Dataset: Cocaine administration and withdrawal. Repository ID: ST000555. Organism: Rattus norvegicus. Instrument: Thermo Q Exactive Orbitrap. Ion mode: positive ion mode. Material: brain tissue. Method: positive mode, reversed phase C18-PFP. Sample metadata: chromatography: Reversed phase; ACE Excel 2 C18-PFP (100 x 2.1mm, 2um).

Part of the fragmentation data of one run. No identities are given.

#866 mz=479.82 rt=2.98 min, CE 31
strong (>30%): 426.82 346.12
medium (5-30%): 346.84 337.52 454.56 268.07 416.17 458.85 245.00 329.09 332.06
weak (<5%): 338.22 469.32 449.24

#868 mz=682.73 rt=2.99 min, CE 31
strong (>30%): 568.73 605.50 617.16 235.21 263.05
medium (5-30%): 612.89 660.34 550.11 673.49 562.50 611.61 642.13 449.16 578.30

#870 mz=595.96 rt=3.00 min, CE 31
strong (>30%): 564.43 563.63 587.00 534.90 582.41
medium (5-30%): 245.09 583.22 530.53 416.18 488.50 217.15 586.40 576.26 557.74

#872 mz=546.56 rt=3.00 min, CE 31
strong (>30%): 426.79 448.95 235.22 504.12 263.13 495.65 512.86 426.01
medium (5-30%): 536.24 454.40 534.19 440.00 458.70 434.78

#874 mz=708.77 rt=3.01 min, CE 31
strong (>30%): 495.28 237.18 665.14 675.68 696.88 336.33
medium (5-30%): 578.34 658.88 465.34 496.36 679.41 676.48 670.94 594.32

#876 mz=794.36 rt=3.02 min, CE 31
strong (>30%): 782.18 712.82 782.95 691.32 749.68 748.52 674.29 755.71
medium (5-30%): 732.13 707.00 563.13 546.14 776.52 542.87

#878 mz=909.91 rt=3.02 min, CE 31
strong (>30%): 852.77 851.99 822.55 898.30 816.50
medium (5-30%): 864.22 843.18 739.20 817.38 858.16 873.50 550.05 830.03 798.52

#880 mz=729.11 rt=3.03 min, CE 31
strong (>30%): 559.27 670.06 675.70 708.47 377.19 476.14 596.01
medium (5-30%): 707.80 671.03 715.72 431.14 716.38 547.25 553.41

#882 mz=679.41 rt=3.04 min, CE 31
strong (>30%): 563.84 235.16 263.05 668.80 564.59 609.17 600.60 613.67 601.27 655.64 606.65
medium (5-30%): 669.88 667.90 488.57

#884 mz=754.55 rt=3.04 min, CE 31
strong (>30%): 704.23 559.31 708.28 669.96
medium (5-30%): 577.27 705.27 699.91 630.29 596.15 601.97 745.04 478.28 739.17 741.21

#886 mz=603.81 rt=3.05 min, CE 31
strong (>30%): 559.43
medium (5-30%): 588.09 589.91 577.20 531.48 590.72 595.90 578.29 592.90 488.33 592.11 478.17 201.01 583.52

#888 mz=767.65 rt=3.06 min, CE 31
strong (>30%): 756.47 755.39 644.85 736.40 521.01 674.25
medium (5-30%): 570.46 681.89 687.41 663.98 596.66 556.36 751.70 699.40

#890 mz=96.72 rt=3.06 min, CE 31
strong (>30%): 69.09 79.20
medium (5-30%): 55.20 56.34 68.13 81.40 67.11

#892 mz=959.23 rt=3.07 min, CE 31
strong (>30%): 920.09 830.52 888.42 889.28
medium (5-30%): 943.29 920.87 644.53 945.88 878.53 853.24 763.36 755.60 944.64 898.21

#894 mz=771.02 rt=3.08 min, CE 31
strong (>30%): 726.52 693.65
medium (5-30%): 717.02 724.24 608.42 693.04 717.72 720.57 746.05 699.02 600.01
weak (<5%): 649.64 719.76 687.32

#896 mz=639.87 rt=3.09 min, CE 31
strong (>30%): 570.31 520.96 595.25 615.02 566.97 559.56 561.63 605.98 623.29 591.86 627.58 570.91 483.69 596.00

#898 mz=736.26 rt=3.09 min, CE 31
strong (>30%): 568.65 682.93 679.33 717.24 377.13 605.53 718.07 476.16
medium (5-30%): 431.16 660.39 680.36 448.18 547.25 458.91

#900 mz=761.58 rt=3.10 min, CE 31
strong (>30%): 711.47 568.69 717.27
medium (5-30%): 559.25 710.86 680.06 605.56 478.17 718.04 748.11 577.08 679.20 630.25 611.15

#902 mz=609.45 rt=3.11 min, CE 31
strong (>30%): 568.96 599.46 568.34 595.35
medium (5-30%): 538.68 577.20 566.08 559.26 478.21 570.49 201.14 578.25 426.73 532.41

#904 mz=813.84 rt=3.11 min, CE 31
strong (>30%): 726.27 693.46 791.08 727.04
medium (5-30%): 778.43 717.64 791.94 766.47 716.90 720.25 779.44 699.12 788.72 537.54

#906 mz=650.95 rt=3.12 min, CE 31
strong (>30%): 389.83
medium (5-30%): 390.46 582.25 618.97 564.43 590.31 565.36 583.34
weak (<5%): 594.42 345.24 454.36 621.21 638.62 593.65

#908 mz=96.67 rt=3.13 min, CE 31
strong (>30%): 69.17 79.12
medium (5-30%): 55.06 68.16 96.98
weak (<5%): 67.10

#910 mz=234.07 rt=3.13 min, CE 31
strong (>30%): 217.09

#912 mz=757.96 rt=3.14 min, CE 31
strong (>30%): 707.79 712.92 564.04 674.74 559.24
medium (5-30%): 560.22 606.62 703.97 577.20 744.18 478.18 600.64 703.15 706.86

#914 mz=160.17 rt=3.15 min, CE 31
strong (>30%): 114.11

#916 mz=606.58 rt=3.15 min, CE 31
strong (>30%): 564.01 595.76
medium (5-30%): 591.59 594.79 577.17 562.73 534.96 532.35 559.08 492.15 478.20 567.04 564.88 430.34

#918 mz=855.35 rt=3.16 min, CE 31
strong (>30%): 793.19 836.65 644.62 793.82 755.47 840.34 681.55 706.47 607.26 787.98 687.14
medium (5-30%): 794.65 645.41 821.37

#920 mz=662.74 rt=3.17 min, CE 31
strong (>30%): 623.50
medium (5-30%): 650.51 590.44
weak (<5%): 519.22 217.21 599.23 601.35 651.61

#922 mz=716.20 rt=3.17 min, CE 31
strong (>30%): 669.98 702.24 605.92 570.27 651.06 559.31 610.18 561.57 663.27
medium (5-30%): 570.88 521.36 520.75 556.47 634.83

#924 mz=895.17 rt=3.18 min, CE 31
strong (>30%): 838.21 839.25
medium (5-30%): 813.20 829.25 877.37 878.56 845.88 520.92 745.26 807.30 881.74 663.95 789.71 570.64

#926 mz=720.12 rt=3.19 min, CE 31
strong (>30%): 670.23 669.62 559.23 705.35 624.27 662.38 513.49 478.16 665.55 577.29 514.19 550.53
medium (5-30%): 704.57 706.57

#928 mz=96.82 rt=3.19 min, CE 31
strong (>30%): 69.01 79.21 55.06
weak (<5%): 67.19 78.47

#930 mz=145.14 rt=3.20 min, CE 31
strong (>30%): 85.10 127.03
medium (5-30%): 86.06
weak (<5%): 103.11 99.08 89.14

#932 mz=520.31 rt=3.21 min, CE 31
strong (>30%): 503.17
weak (<5%): 309.13 459.22 353.11 485.21 177.16 415.21 221.07

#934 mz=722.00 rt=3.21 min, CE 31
strong (>30%): 570.49 679.20 520.98 606.03 711.51 660.46 561.64 679.92 663.47 568.67 611.36 641.97
medium (5-30%): 617.20 597.10

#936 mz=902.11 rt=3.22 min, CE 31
strong (>30%): 852.24 853.14
medium (5-30%): 843.58 842.94 878.63 877.61 763.43 798.55 679.31 816.18 813.71 605.44 754.76 822.89

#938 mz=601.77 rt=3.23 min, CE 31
strong (>30%): 568.70 570.48 565.73
medium (5-30%): 576.85 543.01 562.27 520.80 561.55 426.78 509.89 521.64 495.65 538.27 512.08

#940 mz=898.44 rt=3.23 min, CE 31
strong (>30%): 845.31
medium (5-30%): 846.28 877.53 750.18 836.20 859.55 763.32 878.47 813.65 817.70 663.39 768.06 811.69 793.94

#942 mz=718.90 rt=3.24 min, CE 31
strong (>30%): 674.84 521.02 570.26 571.05 655.91 706.99 606.37 561.60
medium (5-30%): 638.63 707.87 597.06 556.45 605.66 663.46

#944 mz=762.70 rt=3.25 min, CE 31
strong (>30%): 724.08 690.97
medium (5-30%): 714.55 723.42 751.29 570.45 686.41
weak (<5%): 520.88 718.11 728.06 740.15 573.55 664.28 681.43

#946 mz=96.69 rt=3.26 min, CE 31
strong (>30%): 69.10 79.04 55.09
medium (5-30%): 66.87 80.27

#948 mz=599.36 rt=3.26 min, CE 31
strong (>30%): 563.97 562.81 570.51
medium (5-30%): 520.97 542.80 561.83 576.54 577.17 564.94 585.86 534.87 582.24 492.03 423.45

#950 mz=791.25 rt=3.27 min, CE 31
strong (>30%): 559.29 708.20 728.94 724.26 777.70 707.26 751.61 607.22 706.28
medium (5-30%): 778.46 689.20 596.11 608.22 750.90

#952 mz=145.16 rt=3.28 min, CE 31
strong (>30%): 85.08 127.04
medium (5-30%): 86.15
weak (<5%): 103.10 99.06 89.04

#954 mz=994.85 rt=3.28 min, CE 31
strong (>30%): 866.57
medium (5-30%): 927.58 928.35 890.16 950.47 861.08 822.55
weak (<5%): 385.18 883.79 922.32 846.17 860.39 865.89 867.77

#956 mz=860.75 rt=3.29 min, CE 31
strong (>30%): 770.20 769.48 833.64
medium (5-30%): 824.90 825.79 767.32 761.67 743.81 521.01 785.10 664.33 663.30 763.43 662.22

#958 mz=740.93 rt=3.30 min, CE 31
strong (>30%): 668.62 682.35 673.37 677.32 683.00 632.80 624.01 674.11
medium (5-30%): 515.25 619.07 548.25 660.58 687.30 633.44

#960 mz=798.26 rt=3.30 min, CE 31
strong (>30%): 568.69 760.39 717.15 784.43 735.93 706.29 608.19 605.60 607.28
medium (5-30%): 625.26 679.27 754.88 724.23 707.28

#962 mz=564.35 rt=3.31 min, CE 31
strong (>30%): 547.19
weak (<5%): 503.19 459.27 309.03 264.95 441.16 529.14 397.05 353.08

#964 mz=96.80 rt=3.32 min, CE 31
strong (>30%): 68.99 79.24 55.10

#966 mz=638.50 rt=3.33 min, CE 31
strong (>30%): 568.67 611.16 617.11 612.91 605.59 595.08 612.09
medium (5-30%): 628.01 599.42 625.33 538.25 495.44 607.18 529.63

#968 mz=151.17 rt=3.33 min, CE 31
strong (>30%): 123.11 124.11
medium (5-30%): 122.45
weak (<5%): 107.07 133.12 109.13 132.11

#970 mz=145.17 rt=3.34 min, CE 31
strong (>30%): 85.11 127.04
medium (5-30%): 86.10
weak (<5%): 103.08 99.08

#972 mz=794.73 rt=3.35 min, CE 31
strong (>30%): 563.99 755.65 600.83 707.23 706.24 750.21 674.52 712.68 625.35 732.32 608.22 724.34
medium (5-30%): 778.33 607.13

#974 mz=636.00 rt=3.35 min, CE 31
strong (>30%): 606.82 564.12 613.69 609.60
medium (5-30%): 591.67 534.85 625.23 600.89 596.17 605.77 608.20 492.18 562.83 604.63

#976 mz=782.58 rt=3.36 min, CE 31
strong (>30%): 724.00 674.44
medium (5-30%): 686.38 599.31 569.28
weak (<5%): 709.95 687.38 715.33 616.25 764.72 660.52 600.41 764.10 665.39

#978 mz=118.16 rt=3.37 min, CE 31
strong (>30%): 72.08
weak (<5%): 100.11

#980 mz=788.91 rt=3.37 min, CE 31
strong (>30%): 716.91 556.31
medium (5-30%): 704.99 747.97 706.34 592.96 666.90 648.49 726.54 728.65 776.55 741.97 762.26 724.26

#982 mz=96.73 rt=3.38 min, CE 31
strong (>30%): 79.18 69.13 55.12
medium (5-30%): 68.50

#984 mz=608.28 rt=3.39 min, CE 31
strong (>30%): 591.26
medium (5-30%): 590.34
weak (<5%): 309.06 397.11 503.29 353.17 547.25 573.20 441.16 265.12 485.27 177.02 221.11

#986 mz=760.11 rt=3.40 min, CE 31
strong (>30%): 594.12 583.31 387.20 701.99 701.31 658.13 649.13 742.24
medium (5-30%): 584.33 751.15 696.48 330.26 686.30 743.23

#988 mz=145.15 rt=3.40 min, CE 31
strong (>30%): 85.09 127.03
medium (5-30%): 86.15
weak (<5%): 103.09 99.06

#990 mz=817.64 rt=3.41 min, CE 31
strong (>30%): 758.56 583.36 387.17 319.11 800.26 799.38 759.54 447.18
medium (5-30%): 584.45 657.87 593.98 749.79 672.36 732.03

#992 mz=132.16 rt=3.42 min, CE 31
strong (>30%): 86.13
weak (<5%): 113.08 103.06 114.03

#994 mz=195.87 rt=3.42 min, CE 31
strong (>30%): 163.92
medium (5-30%): 178.09 177.04 154.13
weak (<5%): 179.11 137.12 151.04 138.13 153.14 149.03 133.15 168.06 181.93 89.16

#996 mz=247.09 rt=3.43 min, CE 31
strong (>30%): 144.12
medium (5-30%): 203.09 229.05
weak (<5%): 185.11 186.07 161.08

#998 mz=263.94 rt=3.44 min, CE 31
strong (>30%): 247.06 245.07 230.94 246.06 178.20 223.03 217.26 231.97 235.10
medium (5-30%): 236.01 220.24 248.45 221.11 218.16

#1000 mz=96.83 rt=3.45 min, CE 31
strong (>30%): 68.95 79.15 55.15
medium (5-30%): 79.97 67.13
weak (<5%): 56.34

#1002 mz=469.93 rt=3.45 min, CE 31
strong (>30%): 396.26 452.27 451.34 412.30 441.36 409.13 461.16 459.73 455.60 437.10 426.39
medium (5-30%): 442.32 453.10 420.49

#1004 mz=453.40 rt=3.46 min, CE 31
strong (>30%): 435.37
medium (5-30%): 436.37 209.19 336.30
weak (<5%): 226.19 210.27 417.37 337.25 335.51 343.39 227.25 326.37

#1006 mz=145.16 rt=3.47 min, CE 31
strong (>30%): 85.09 127.04
medium (5-30%): 86.13 103.07
weak (<5%): 99.09

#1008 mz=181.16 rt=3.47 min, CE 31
strong (>30%): 134.14 133.09 135.12
weak (<5%): 136.14 163.05 162.00 149.05 160.93 164.11

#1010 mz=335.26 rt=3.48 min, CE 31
strong (>30%): 326.61 318.13
weak (<5%): 318.79 306.28 316.22

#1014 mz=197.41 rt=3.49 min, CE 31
strong (>30%): 124.01
medium (5-30%): 179.18 165.35 180.11 169.05 152.13 170.13 168.25 135.17 151.13 164.20 119.17 178.28 166.04

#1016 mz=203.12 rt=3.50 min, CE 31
strong (>30%): 159.15
medium (5-30%): 156.16 185.07 184.19 158.42 144.36 187.07 157.23
weak (<5%): 143.13 114.03 174.98 126.65 160.25 171.20

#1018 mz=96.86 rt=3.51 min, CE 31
strong (>30%): 69.16 79.20 55.07
medium (5-30%): 96.83

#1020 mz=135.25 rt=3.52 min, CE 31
strong (>30%): 89.13
medium (5-30%): 135.20 107.15
weak (<5%): 108.18 117.07

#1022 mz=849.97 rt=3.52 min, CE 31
strong (>30%): 784.93 752.11 832.26 775.83 809.55 785.66
medium (5-30%): 779.07 631.65 723.57 742.82 786.27 837.78 752.98 759.64

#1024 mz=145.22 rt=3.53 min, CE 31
strong (>30%): 85.12 127.04
medium (5-30%): 86.09
weak (<5%): 103.19 99.16

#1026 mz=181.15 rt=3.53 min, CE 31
strong (>30%): 134.13 133.16
medium (5-30%): 135.13
weak (<5%): 132.15 162.03 149.15 161.03 136.13 163.07

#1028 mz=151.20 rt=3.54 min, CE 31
strong (>30%): 123.13 107.08
medium (5-30%): 124.20 109.12 122.28 133.10
weak (<5%): 93.16 132.12 134.13

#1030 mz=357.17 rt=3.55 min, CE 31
strong (>30%): 340.14 348.60
weak (<5%): 340.78 251.54

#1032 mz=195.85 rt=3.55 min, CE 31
strong (>30%): 163.96
medium (5-30%): 163.29 178.10 177.05 154.14 137.13 179.05 138.12 151.11
weak (<5%): 133.13 149.12 89.15 153.07 135.06

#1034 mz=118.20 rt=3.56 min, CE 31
strong (>30%): 72.10
weak (<5%): 100.06 101.05

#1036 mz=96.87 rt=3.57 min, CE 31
strong (>30%): 69.15 68.24 79.10
medium (5-30%): 55.26 97.08

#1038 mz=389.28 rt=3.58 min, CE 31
strong (>30%): 313.21 371.25 325.26
medium (5-30%): 372.22 314.22 343.21 326.23 370.42 312.19 324.23 344.19
weak (<5%): 342.33

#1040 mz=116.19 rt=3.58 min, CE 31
strong (>30%): 70.10
medium (5-30%): 84.05
weak (<5%): 71.10 98.05 97.04 88.15 116.19 58.17

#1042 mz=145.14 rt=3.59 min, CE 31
strong (>30%): 85.11 127.06
medium (5-30%): 86.09
weak (<5%): 103.09 99.19

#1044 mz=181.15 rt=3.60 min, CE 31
strong (>30%): 134.16 133.18
medium (5-30%): 135.12 149.00
weak (<5%): 132.28 162.01 163.05 160.93 136.21

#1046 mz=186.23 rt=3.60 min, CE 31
strong (>30%): 110.06 167.06 169.04 168.08
medium (5-30%): 138.99 157.14 170.02 158.13 140.14 111.16 153.99 126.11 123.20 151.26

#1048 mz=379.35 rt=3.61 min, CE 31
strong (>30%): 370.62 362.23
weak (<5%): 273.53 363.47 229.61
